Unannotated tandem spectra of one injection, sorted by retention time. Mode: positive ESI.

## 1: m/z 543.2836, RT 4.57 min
<mz_values>103.0567 110.0706 120.0794 121.0834 122.0931 129.1018 136.0741 152.0555 166.0818 171.1117 173.1238 181.1064 185.1286 187.1036 191.1182 193.1248 201.1238 203.0618 204.1340 207.1111 209.0987 213.0888 251.1531 260.0856 286.1393 323.1897 480.2240 495.2510</mz_values>
<intensity_values>119 310 999 103 99 526 110 96 99 251 123 148 108 193 489 111 196 108 187 244 228 97 123 99 194 190 162 115</intensity_values>

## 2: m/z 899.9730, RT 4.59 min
<mz_values>129.1017 159.0886 183.1467 186.1237 199.1031 214.1186 244.1086 313.1818 355.1761 372.2007 373.2032 443.2734 453.2599 454.2643 458.3073 471.2682 472.2677 529.3396 585.3109 684.3776 715.4099 772.4291 778.4144 778.9257 871.4913 872.5022 891.4656 899.9734</mz_values>
<intensity_values>590 199 124 259 74 82 88 159 264 221 76 75 78 84 80 324 86 110 135 131 87 189 81 90 92 76 132 999</intensity_values>

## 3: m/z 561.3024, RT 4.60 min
<mz_values>102.0518 110.0706 120.0823 131.0815 144.0799 146.0595 157.1328 159.0900 166.0605 171.1129 187.1444 188.0692 189.0727 205.0972 209.1384 220.1068 221.1085 223.1541 237.1334 238.1333 251.1504 318.1764 350.2204 351.2183 352.1913 356.1425 451.2702 452.2596</mz_values>
<intensity_values>102 272 192 152 100 155 108 138 510 142 113 999 154 544 135 190 108 105 561 119 148 127 190 100 105 175 120 168</intensity_values>

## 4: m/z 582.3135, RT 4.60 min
<mz_values>110.0705 120.0808 129.1006 141.1010 159.0902 173.0898 176.1061 181.1140 209.1003 242.1421 244.0963 251.1512 269.1271 277.1668 280.1380 298.1349 308.1637 322.1848 365.2265 377.2213 379.2170 393.2281 427.2268 476.2624 478.3030 494.2693 506.3063 533.3070</mz_values>
<intensity_values>999 511 272 220 299 199 266 177 325 174 181 280 166 236 217 328 202 225 186 210 189 324 244 253 169 241 272 185</intensity_values>

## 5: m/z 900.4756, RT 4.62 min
<mz_values>129.1013 155.0804 159.0914 170.0596 183.1478 186.1243 193.1312 199.1068 212.1399 216.1317 226.1154 315.2047 354.1934 355.1742 372.2007 428.2161 453.2590 454.2462 471.2697 472.2729 529.3458 586.3074 684.3761 772.4295 773.4331 871.5140 891.4540 900.4759</mz_values>
<intensity_values>557 186 284 164 133 299 121 231 121 320 150 143 118 430 378 154 220 159 518 148 253 133 176 154 209 129 140 999</intensity_values>

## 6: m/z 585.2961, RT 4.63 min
<mz_values>100.0748 110.0709 120.0807 129.1017 145.0970 164.1186 171.0737 173.0908 173.1303 187.1432 189.0851 201.1218 209.1382 213.0794 217.0815 227.1018 234.1208 241.0763 251.1507 271.1733 312.1539 341.1437 368.1678 467.2213 484.1971 549.3077 558.0168 569.2825</mz_values>
<intensity_values>245 999 183 298 513 125 153 322 163 734 269 141 233 179 176 231 191 175 507 151 126 235 135 174 190 195 200 284</intensity_values>

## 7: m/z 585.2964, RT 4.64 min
<mz_values>100.0742 110.0707 120.0802 127.0852 129.1005 145.0967 173.0924 175.1157 187.1435 189.0868 197.1256 199.1050 201.1225 209.1402 213.0841 215.1373 223.1530 234.1223 237.1332 241.0734 251.1503 312.1526 330.1651 380.1830 442.2082 484.1973 549.3154 558.0133</mz_values>
<intensity_values>168 999 211 162 243 335 215 118 583 369 197 118 164 226 230 157 175 129 162 159 157 335 169 124 137 211 192 168</intensity_values>

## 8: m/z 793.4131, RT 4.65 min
<mz_values>110.0701 120.0799 129.1023 133.0604 136.0745 147.0819 187.0731 198.1198 199.1061 209.0969 216.1344 226.1161 227.1015 230.1468 273.1805 343.1927 345.1953 359.1344 419.1831 426.2398 457.2384 565.2989 692.4092 709.9158 711.9164 729.9347 731.9295 761.4138</mz_values>
<intensity_values>342 270 945 238 277 280 268 230 452 219 270 235 557 317 221 219 242 214 328 247 238 338 319 298 435 999 238 249</intensity_values>

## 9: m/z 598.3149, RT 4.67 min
<mz_values>125.0706 129.1037 130.0639 136.0759 140.0793 159.0908 170.0565 171.1494 183.1093 186.1248 187.0761 199.1424 214.1219 227.1050 244.0913 256.1403 268.1347 284.1370 322.1824 385.1829 391.6978 417.7152 418.2132 450.2424 499.2412 551.2913 552.2866 590.2952</mz_values>
<intensity_values>210 210 145 999 124 355 191 606 119 142 170 411 161 139 154 271 169 200 134 130 115 203 231 195 122 223 201 135</intensity_values>

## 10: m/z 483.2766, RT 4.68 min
<mz_values>102.0654 110.0674 120.0777 130.0804 132.1006 133.0841 144.0759 146.0928 166.0874 176.0797 177.1110 209.1396 212.1025 225.1147 238.1309 239.9194 267.9512 295.3000 308.1680 313.2062 329.2943 333.1795 349.1163 366.1285 379.2143 435.2136 479.3206 481.2540</mz_values>
<intensity_values>125 244 171 124 263 999 213 125 199 183 352 176 133 136 120 127 120 134 199 164 120 129 129 131 122 143 146 153</intensity_values>

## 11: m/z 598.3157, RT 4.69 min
<mz_values>125.0704 130.0654 136.0750 137.0795 159.0914 171.1486 172.1507 199.1427 200.1485 230.1133 233.1253 235.1445 256.1420 261.1222 284.1375 305.1590 344.1852 385.1873 404.2233 417.7136 418.2175 433.2168 450.2412 499.2457 499.7465 551.2914 552.2925 590.3031</mz_values>
<intensity_values>148 73 986 102 275 999 85 707 109 88 80 94 285 103 212 116 92 85 98 288 246 88 140 91 74 395 79 71</intensity_values>

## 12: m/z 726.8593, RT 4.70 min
<mz_values>110.0715 129.1018 131.0806 132.1013 159.0750 160.0779 183.1116 203.1375 209.1003 212.1013 237.1337 238.1166 254.1500 272.1572 283.1412 290.1685 308.1696 351.2000 407.2351 433.1954 433.6941 490.2190 525.7333 526.2398 526.7371 598.2275 637.2934 638.2910</mz_values>
<intensity_values>380 270 586 374 681 217 203 557 176 912 199 280 270 217 335 446 999 197 411 232 185 225 667 275 197 200 581 180</intensity_values>

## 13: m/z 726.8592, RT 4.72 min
<mz_values>104.0541 110.0707 120.0779 129.1038 131.0809 155.0803 159.0753 189.0773 203.1389 204.1372 209.0983 211.1452 212.1006 227.0999 254.1479 283.1411 284.1172 308.1715 355.1937 379.2416 426.1947 490.2162 517.2467 526.2332 544.2463 603.2701 622.0270 637.2859</mz_values>
<intensity_values>314 331 300 547 464 280 515 247 251 247 411 242 999 590 416 249 319 440 327 244 244 469 351 247 256 399 307 298</intensity_values>

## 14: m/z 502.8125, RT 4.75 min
<mz_values>102.0661 110.0703 120.0795 124.0811 129.1005 133.0847 144.0768 146.0904 155.0953 175.0927 177.1102 187.1442 189.0845 199.1034 217.0829 223.1548 251.1552 261.9687 287.1452 313.1500 324.8475 334.1761 338.0887 356.0936 367.6667 435.2229 439.2287 484.2247</mz_values>
<intensity_values>339 428 284 173 199 841 228 150 233 208 999 122 138 155 259 127 119 111 131 140 124 117 113 122 164 122 125 121</intensity_values>

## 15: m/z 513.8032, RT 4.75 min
<mz_values>102.0693 120.0822 124.0794 133.0856 144.0745 166.0887 171.1475 173.1275 177.1119 178.1141 188.1023 199.1246 205.1004 221.1380 222.1384 223.1507 240.1141 259.0844 265.1641 277.0945 372.1895 391.1913 435.2263 469.2043 491.2513</mz_values>
<intensity_values>155 178 247 999 174 765 172 191 791 172 159 185 150 513 166 168 140 146 152 157 138 249 144 174 213</intensity_values>

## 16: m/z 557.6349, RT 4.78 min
<mz_values>110.0701 120.0799 129.1021 147.1132 157.0621 171.1127 181.1053 185.1634 191.1197 207.1098 209.1036 213.1583 217.0968 230.0761 242.1490 260.0909 268.1595 270.1808 276.1331 298.1378 304.1731 348.1681 351.2095 370.2131 437.2024 480.2225 489.2678 490.2691</mz_values>
<intensity_values>700 999 170 310 127 354 151 610 129 284 352 158 119 121 167 194 117 193 130 170 129 117 119 150 123 117 122 131</intensity_values>

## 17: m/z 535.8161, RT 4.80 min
<mz_values>89.0584 122.0644 124.0823 129.1056 131.0672 133.0855 134.0872 144.0765 146.0887 155.0992 166.0901 175.0958 177.1108 178.1147 188.1021 189.0441 203.0898 210.1168 221.1367 232.1282 262.1238 265.1673 287.1465 419.2230 437.2359 479.2500 513.2687 525.2798</mz_values>
<intensity_values>101 103 114 123 92 999 107 684 96 120 582 159 788 94 299 134 99 180 389 122 226 114 98 119 92 124 233 95</intensity_values>

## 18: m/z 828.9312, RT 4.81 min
<mz_values>115.0475 129.1013 132.0986 157.1309 159.0902 185.1279 187.0728 203.1388 214.1170 216.0984 227.1052 244.0907 258.1092 315.1289 315.1721 371.2029 372.1999 428.2184 545.3004 556.3107 556.7816 622.3025 655.3829 658.2662 663.8450 670.3387 719.3484 727.8587</mz_values>
<intensity_values>494 813 510 611 999 271 439 824 395 239 296 896 439 741 224 281 278 205 298 212 283 222 339 222 230 245 244 234</intensity_values>

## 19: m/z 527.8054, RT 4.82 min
<mz_values>102.0665 110.0687 111.0743 124.0811 131.0667 133.0846 134.0867 144.0760 146.0904 159.1014 166.0857 168.1049 175.0998 177.0358 177.1106 188.1028 199.0917 221.1362 241.0970 243.0175 261.7789 331.1718 375.1943 395.2062 435.2170 479.2392 481.2521 494.2312</mz_values>
<intensity_values>143 208 152 87 106 999 146 442 155 91 350 116 82 95 709 153 123 345 88 86 107 103 83 82 94 85 89 83</intensity_values>

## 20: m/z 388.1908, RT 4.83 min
<mz_values>91.0544 103.0547 110.0707 120.0797 121.0824 132.1041 138.0646 162.1008 163.1043 166.0594 167.0654 200.1081 207.1230 212.1163 217.1115 235.1168 236.1212 247.1266 257.1378 284.1436 285.1304 286.1330 296.1209 336.1832 364.1718 373.9594 382.1457 382.1899</mz_values>
<intensity_values>40 71 490 999 118 42 62 214 39 334 64 46 237 64 42 438 124 39 184 56 103 49 47 39 46 39 53 70</intensity_values>

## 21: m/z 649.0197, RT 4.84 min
<mz_values>110.0708 120.0799 169.0959 173.1262 181.1061 183.1120 201.1233 209.1023 223.1549 237.1325 251.1495 270.1441 280.1392 296.1952 298.1377 308.1700 347.6972 365.2278 377.2283 393.2241 405.2224 427.2282 448.2646 476.2603 477.2603 494.2700 593.3370 607.3521</mz_values>
<intensity_values>999 837 481 607 303 274 367 753 259 217 274 218 335 263 286 271 354 235 256 469 438 553 258 392 219 239 353 210</intensity_values>

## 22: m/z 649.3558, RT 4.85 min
<mz_values>110.0708 120.0802 141.1018 169.0958 173.1271 181.1081 183.1111 187.1431 201.1221 209.1019 237.1321 249.1213 251.1480 268.1635 280.1382 296.1966 298.1386 308.1712 347.6977 365.2253 393.2235 394.2258 405.2216 427.2288 476.2596 506.3051 593.3380 607.3542</mz_values>
<intensity_values>999 764 149 363 460 256 191 242 359 769 156 182 201 170 402 221 184 174 312 217 266 148 245 240 224 184 223 155</intensity_values>

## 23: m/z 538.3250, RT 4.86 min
<mz_values>102.0674 110.0715 111.0706 113.0593 115.0750 121.0650 124.0793 131.0678 132.0831 133.0076 133.0857 134.0872 146.0934 155.0986 166.0890 175.0965 177.1125 181.1055 185.1656 195.0908 200.1275 221.1404 235.1079 285.1280 371.2275 427.2417 510.2632 535.2849</mz_values>
<intensity_values>422 79 91 92 87 63 350 141 71 61 999 137 165 222 99 105 502 65 69 89 94 84 59 83 61 62 64 100</intensity_values>

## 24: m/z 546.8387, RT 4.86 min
<mz_values>102.0666 103.0529 110.0701 111.0744 120.0796 123.0560 124.0822 129.1017 131.0710 133.0854 135.1022 144.0755 146.0930 155.0970 166.0891 175.0965 177.1106 178.1124 179.1134 188.1001 199.1270 209.1331 221.1386 265.1598 287.1472 309.1917 349.1820 525.2816</mz_values>
<intensity_values>189 53 87 59 164 55 152 73 64 999 59 323 134 201 59 92 408 83 52 76 85 54 227 56 88 60 64 51</intensity_values>

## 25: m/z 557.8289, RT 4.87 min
<mz_values>102.0663 120.0811 122.0619 124.0788 131.0675 133.0849 134.0878 144.0764 155.0976 166.0892 175.0960 177.1108 178.1146 188.1034 199.0936 209.0993 210.1142 212.1370 221.1370 240.1110 265.1648 322.1875 435.2202 463.2507 523.2729</mz_values>
<intensity_values>62 89 61 104 106 999 63 688 78 229 102 745 92 210 71 88 61 60 201 65 80 73 62 60 60</intensity_values>

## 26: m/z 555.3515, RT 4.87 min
<mz_values>102.0667 110.0708 120.0798 122.0617 129.1011 131.0678 133.0853 134.0868 141.1006 144.0755 146.0917 155.0932 156.1032 166.0893 168.1053 177.1114 183.1502 188.1013 209.1040 221.1362 225.1415 232.1237 261.1344 287.1471 305.1537 322.1839 331.1797 403.2048</mz_values>
<intensity_values>104 130 219 72 101 94 999 72 67 281 164 78 67 168 106 784 73 117 131 216 64 63 66 74 70 73 79 66</intensity_values>

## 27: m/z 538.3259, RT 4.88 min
<mz_values>102.0662 110.0688 111.0728 111.0959 115.0757 120.0793 124.0807 129.0990 131.0692 133.0852 144.0768 146.0945 151.0987 155.0980 175.0999 177.1126 202.0431 209.1022 213.0849 221.1402 243.1601 266.1141 277.1261 341.2319 433.3112 440.6701 443.2527 535.2734</mz_values>
<intensity_values>347 113 121 78 163 135 221 123 109 999 226 246 72 150 103 584 70 91 79 97 68 72 69 78 76 75 71 87</intensity_values>

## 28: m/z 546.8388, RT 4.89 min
<mz_values>102.0676 120.0793 121.0847 124.0783 129.1023 130.1054 131.0673 131.9347 133.0856 144.0743 146.0937 155.0985 166.0889 175.0972 177.1118 177.1459 178.1141 200.0983 213.0864 217.0749 221.1379 226.1198 237.1350 266.1225 282.1267 313.2274 347.2470 349.6551</mz_values>
<intensity_values>401 236 94 147 161 81 131 67 999 217 116 219 115 127 401 67 132 73 72 67 211 72 93 80 72 67 81 71</intensity_values>

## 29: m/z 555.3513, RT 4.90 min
<mz_values>102.0694 110.0706 111.0744 120.0796 129.1023 133.0854 136.0834 146.0918 166.0902 169.0954 177.1111 181.1047 186.0941 192.0739 209.1028 209.1385 210.1049 213.0782 221.1356 237.1064 237.1334 241.0769 251.1513 296.1341 322.1842 341.1427 403.2056 442.2081</mz_values>
<intensity_values>143 999 143 637 457 352 214 141 133 432 468 165 135 130 640 148 151 166 130 146 136 252 195 136 229 129 146 158</intensity_values>

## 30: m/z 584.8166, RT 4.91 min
<mz_values>110.0709 120.0803 128.1070 129.1016 141.1016 169.0961 173.1272 181.1073 183.1118 187.1431 201.1227 209.1022 215.1385 223.1545 226.1181 249.1212 251.1493 270.1438 280.1382 286.1741 294.1801 298.1383 308.1703 365.2283 393.2222 466.2744 582.3206 582.8204</mz_values>
<intensity_values>999 872 178 409 339 459 383 287 142 296 187 521 169 193 167 140 143 146 383 161 144 239 159 232 322 138 769 381</intensity_values>

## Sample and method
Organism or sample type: Homo sapiens
MS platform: maXis
Material: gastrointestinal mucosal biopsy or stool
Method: aqueous extract, maXis
Dataset: Human dataset
